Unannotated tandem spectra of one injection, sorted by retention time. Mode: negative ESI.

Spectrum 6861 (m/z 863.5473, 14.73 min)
213.0144   100
60.9999   54
102.8619   31
90.9881   30
319.2714   30
176.9483   28

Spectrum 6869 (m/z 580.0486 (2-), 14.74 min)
580.0493   100
367.0348   11
61.0040   10
416.3080   5
57.4647   5
69.0244   5
469.8513   5
64.5764   5
75.9615   5
169.3438   5
53.5181   5
107.2991   4
384.5044   4

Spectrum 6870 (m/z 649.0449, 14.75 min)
649.0453   100
217.9520   26
217.9281   20
347.1526   13
176.0113   12
548.7916   12
173.1217   11
304.0522   11
89.1249   10

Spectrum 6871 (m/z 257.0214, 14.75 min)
213.0140   100
216.9897   44
221.8428   28
236.9965   23
218.9426   20
188.9965   12
231.0238   12
228.9887   11
190.9923   10
219.8442   9
189.7840   7
195.1749   7

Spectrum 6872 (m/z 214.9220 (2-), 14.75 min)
194.9867   100
166.9916   73
197.1179   44
153.1275   32
125.8721   29
195.0050   26
61.0025   24
128.9953   22
123.6046   17
85.2641   15
55.8509   14
63.2409   14
73.6529   14
66.1933   14
128.1637   13
98.7990   13
55.7642   12
65.7682   12
103.9563   12

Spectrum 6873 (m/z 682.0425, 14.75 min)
453.0354   100
213.0139   52
61.0024   44
682.0391   41
60.9993   30
545.8057   22
207.1241   21
343.3808   19

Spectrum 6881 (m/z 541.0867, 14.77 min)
497.0963   100
213.0139   81
195.0233   6
497.1793   5
257.0040   4

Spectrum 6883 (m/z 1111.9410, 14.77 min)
302.1903   100
283.2662   89
711.4401   60
78.9580   53
168.0425   52
673.3449   33
159.1736   31

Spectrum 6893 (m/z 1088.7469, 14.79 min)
197.1285   100
217.0234   79
155.0816   72
186.1242   68
143.1180   63
256.2030   45
893.5992   31
1088.7440   27
257.1622   24
385.7525   24
179.1060   22
144.1026   22
655.4345   21
331.2883   20
191.1105   20
258.0277   20
102.0867   18

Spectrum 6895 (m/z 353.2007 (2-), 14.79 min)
353.2003   100
96.9590   30
61.0106   5
266.9843   4
312.9887   3
79.9560   3
332.9839   3
114.8905   3
163.4804   3
147.4373   3
264.9907   3
61.0135   3
364.1703   3
122.9754   3
340.6223   3
63.8530   3
67.5081   3
90.6780   3
237.0646   3
152.0043   3
57.0111   2
80.2148   2

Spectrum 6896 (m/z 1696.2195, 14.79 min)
216.0263   100
1253.1473   27
1041.6324   27
190.3690   22
324.4889   21
447.1038   21
319.0804   18

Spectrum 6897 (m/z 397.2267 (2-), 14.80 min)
397.2269   100
216.0279   42
96.9591   34
60.7919   14
356.9827   14
376.9850   9
253.0129   8
116.3035   8
162.8796   8
59.3090   8
122.7674   8
53.4739   7

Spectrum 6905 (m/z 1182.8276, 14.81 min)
143.1192   100
583.6602   80
383.0568   71
211.8511   66

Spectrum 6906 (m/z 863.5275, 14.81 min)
213.0135   100
61.0092   88
302.2390   75
415.7507   48

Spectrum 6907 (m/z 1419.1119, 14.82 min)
302.2399   100
1054.2325   75
401.7928   73
1168.7052   72
296.1717   65
119.9176   61

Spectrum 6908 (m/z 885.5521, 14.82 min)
499.3709   100
670.4128   93
564.2865   93
139.9442   86
545.3991   86
273.0984   86
236.1214   83
322.2952   82
63.0434   81

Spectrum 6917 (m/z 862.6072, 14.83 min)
213.0136   100
61.0116   72
663.1844   40

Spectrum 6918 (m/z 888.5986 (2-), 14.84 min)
227.2005   100
888.5931   35
302.1876   32
199.1690   28
774.4976   27
1231.7723   23
703.1438   21
481.3432   21
642.4966   21
1744.7266   21
1373.7418   21
211.3743   19
143.7610   17
275.0919   17
228.2083   17

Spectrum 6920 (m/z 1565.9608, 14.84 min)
302.1892   100
420.4209   32
188.0712   29

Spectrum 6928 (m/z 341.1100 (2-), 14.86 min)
89.0234   100
59.0127   63
71.0128   35
119.0343   27
101.0237   27
216.6333   23
300.9918   21
113.0236   21
179.0558   20
320.9979   12
236.9950   11
60.7480   10
290.9851   10
161.0455   9
254.9857   9
252.9891   8
66.3940   8
280.9843   8
50.8915   7
180.7915   7
70.5304   6
159.9975   6
56.8672   6

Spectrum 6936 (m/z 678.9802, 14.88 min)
166.9920   100
314.9868   16
216.6628   16
678.9799   14
60.7479   8
318.6465   6
103.5523   6
186.7116   5
94.8429   5

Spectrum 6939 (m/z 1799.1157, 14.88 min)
215.5784   100
158.9245   29
1621.6761   23
1492.3687   22
1307.5787   21
926.7845   20
1240.3540   17
176.9360   17
249.3300   16
491.6230   15

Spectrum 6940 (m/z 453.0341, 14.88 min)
453.0345   100
213.0143   65
143.0103   28
184.1433   6

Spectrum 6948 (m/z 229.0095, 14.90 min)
229.0091   100

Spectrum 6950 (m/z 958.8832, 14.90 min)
302.1915   100
281.2480   46
69.8974   39
264.9230   39
887.7944   38

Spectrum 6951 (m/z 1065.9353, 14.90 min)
283.2649   100
78.9580   56
168.0428   45
302.2336   29
781.6583   17
211.1356   12
267.9588   12
253.8145   11

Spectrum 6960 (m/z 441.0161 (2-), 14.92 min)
441.0168   100
96.9592   15
61.0033   8
61.0062   5
173.4287   5
401.3737   5
420.9978   4
95.1893   4
87.2461   4
94.1811   4

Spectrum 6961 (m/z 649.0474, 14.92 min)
649.0439   100
61.0051   27
435.0225   27
569.0131   10
57.9461   10

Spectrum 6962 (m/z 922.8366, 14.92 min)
302.2312   100
528.7122   65
910.0119   57
304.8005   56
111.8778   51

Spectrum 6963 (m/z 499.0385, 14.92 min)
453.0347   100
217.2049   51
213.0132   22
225.2403   15
438.9897   15
115.8890   13
122.9294   12
161.0351   11
86.8751   11

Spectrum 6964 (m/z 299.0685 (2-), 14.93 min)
257.0214   100
278.9841   61
299.0688   58
217.2014   21
213.0139   14
250.9927   11
60.7150   9
204.9878   8
194.9877   6
176.6297   6
118.1469   6
61.4620   6
91.8433   6
244.3316   6
255.2412   5
112.9839   5
163.3395   5
50.6330   5
77.2922   5

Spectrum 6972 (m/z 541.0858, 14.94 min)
497.0954   100
213.0142   80
195.0228   8
61.0041   5
500.9927   4
257.0034   4
231.0250   4
191.0344   3
54.9956   3
61.0071   3

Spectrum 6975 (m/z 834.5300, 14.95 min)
283.2632   100
650.9888   94
101.0300   90
61.0007   84
61.0059   84
98.9757   76

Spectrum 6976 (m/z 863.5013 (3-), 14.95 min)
863.0670   100
864.0695   19

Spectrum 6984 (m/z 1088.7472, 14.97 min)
197.1289   100
155.0819   66
217.0359   61
1088.7507   58
143.1178   56
217.0122   49
893.6218   47
256.2027   41
186.1248   32
225.1631   29
258.2639   29
144.1020   28
722.3446   26
89.9124   26
290.1227   26
275.9119   26
294.7189   25
142.9851   25

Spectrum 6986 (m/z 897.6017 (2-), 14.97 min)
227.2010   100
158.9254   54
199.1707   54
1472.7032   52
461.0041   49
485.1149   49
702.9930   48
216.5017   46
139.7614   44
757.1146   42
145.4566   39

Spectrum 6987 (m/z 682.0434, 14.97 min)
453.0331   100
213.0135   47
61.0013   41
302.2348   31
511.3179   28
682.0372   24
599.3721   23
93.8748   21
233.0362   20

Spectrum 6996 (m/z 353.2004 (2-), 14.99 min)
353.2006   100
96.9591   36
218.2578   6
266.9866   5
60.6717   3
312.9897   3
79.9560   3
372.5049   3
78.0659   3
146.6094   3
206.2727   2
160.1134   2
185.3894   2
268.1928   2
82.7279   2
68.7575   2
56.4109   2
80.7815   2

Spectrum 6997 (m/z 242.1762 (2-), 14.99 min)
242.1759   100
225.1493   49
181.1590   27
224.1648   9
223.0002   4
198.1866   3
222.9787   3
202.9925   3
92.9943   3
102.3545   2
207.3366   2
143.4847   2
68.7978   2
99.4048   2
174.9559   2
81.2798   2

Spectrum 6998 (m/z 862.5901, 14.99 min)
61.0125   100
713.1517   93
213.0139   62
297.7472   53
650.5947   53
198.2026   52
136.9221   48

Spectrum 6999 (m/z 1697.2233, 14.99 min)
713.3074   100
195.0253   63
797.4474   63
817.8997   62
466.2196   59
288.8846   58
306.4348   56
362.5834   55
143.3625   48
146.7084   48

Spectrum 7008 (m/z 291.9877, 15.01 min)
291.9873   100
228.0249   98
217.9314   6

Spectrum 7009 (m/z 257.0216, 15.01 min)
213.0142   100
257.0208   47
216.9893   38
217.2359   33
221.8418   22
236.9955   21
162.8884   9
219.8438   9
162.1520   9
109.0352   8
79.9414   8
153.8120   7

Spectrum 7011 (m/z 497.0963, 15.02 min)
213.0143   100
497.0971   62
195.0219   10
136.9584   5
152.1939   5
94.1273   5

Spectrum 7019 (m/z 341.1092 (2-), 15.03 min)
89.0233   100
59.0126   65
71.0126   39
101.0231   33
119.0341   33
113.0233   22
179.0552   21
300.9901   16
341.1078   11
320.9975   11
302.2379   8
280.9827   8
143.0341   8
61.0092   8
85.0280   7
254.9840   7
252.9904   6
216.9894   6
134.0166   5
221.0262   5
197.9917   5
64.6269   5
99.9493   4
69.2772   4
53.8177   4

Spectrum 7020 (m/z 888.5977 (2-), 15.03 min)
227.2010   100
888.6014   21
652.4086   16
877.9388   15
204.0044   14
703.0310   14
218.6908   13
831.8932   13

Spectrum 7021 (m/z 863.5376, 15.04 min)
214.9375   100
213.0146   44
60.9609   22
214.9128   21
60.9580   20
435.0219   20
526.1581   18
307.7520   15
809.4022   15
93.0995   14
458.1466   14
104.9810   13

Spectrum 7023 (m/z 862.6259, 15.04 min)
213.0139   100
61.0027   67
60.9998   67
435.0165   62
159.8681   59
219.7831   58
651.6496   58
76.0837   52

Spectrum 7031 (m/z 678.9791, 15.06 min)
166.9917   100
314.9879   14
678.9782   11
496.6638   5
613.0396   4

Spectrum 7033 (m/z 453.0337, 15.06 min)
453.0344   100
213.0139   36
143.0108   27
61.0103   13
302.1872   12
239.0105   7
204.1729   5
107.9044   5
59.0213   5

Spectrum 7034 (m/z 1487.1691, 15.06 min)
709.7206   100
389.4608   50
1030.6622   49
249.9050   47
135.8863   46

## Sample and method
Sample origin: Mus musculus
Mass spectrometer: Thermo Q Exactive HF-X Orbitrap
Material: liver
Extract: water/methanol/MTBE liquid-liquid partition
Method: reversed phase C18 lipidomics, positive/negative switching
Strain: C57BL/6J
Genotype: p53 K316P mutant
Sample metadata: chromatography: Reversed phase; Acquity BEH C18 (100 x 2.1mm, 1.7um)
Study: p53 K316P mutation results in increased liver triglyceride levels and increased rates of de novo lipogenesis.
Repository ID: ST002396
